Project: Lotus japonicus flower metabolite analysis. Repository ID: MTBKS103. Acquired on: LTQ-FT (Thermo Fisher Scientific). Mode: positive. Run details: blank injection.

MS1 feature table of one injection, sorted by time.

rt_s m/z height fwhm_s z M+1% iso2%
2576 416.285 1.1e3 4 - - -
2579 283.175 1.4e3 4 - - -
2579 266.228 1.3e3 11 - - -
2584 217.105 1.2e3 4 - - -
2587 239.149 1.4e3 4 - - -
2589 283.175 9.4e2 6 - - -
2607 266.228 1.3e3 21 - - -
2610 324.207 1.6e3 49 - - -
2613 249.202 1.6e3 5 - - -
2613 239.149 1.6e3 12 - - -
2613 217.105 9.9e2 4 - - -
2624 266.228 1.3e3 8 - - -
2632 280.248 1.5e3 10 - - -
2632 229.142 7.3e2 4 - - -
2637 239.149 1.2e3 5 - - -
2640 249.202 1.2e3 17 - - -
2646 283.175 1.5e3 4 - - -
2653 239.149 1.4e3 6 - - -
2654 436.342 1.7e3 36 - - -
2658 261.131 8.7e2 6 - - -
2659 266.228 1.3e3 16 - - -
2662 280.248 1.3e3 10 - - -
2666 229.141 1.3e3 9 - - -
2682 266.228 1.1e3 6 - - -
2684 272.191 1.3e3 10 - - -
2684 280.248 1.2e3 8 - - -
2687 249.202 1.5e3 8 - - -
2692 436.342 1.3e3 4 - - -
2693 280.248 1.4e3 5 - - -
2696 266.228 1.6e3 31 - - -
2698 283.175 1.5e3 6 - - -
2702 280.248 1.4e3 28 - - -
2704 436.342 1.7e3 13 - - -
2709 239.149 1.2e3 12 - - -
2710 229.141 7.6e2 4 - - -
2714 329.236 1.2e3 7 - - -
2716 436.342 1.5e3 10 - - -
2718 345.231 6.1e2 7 - - -
2719 416.285 1.2e3 4 - - -
2722 249.202 1.3e3 22 - - -
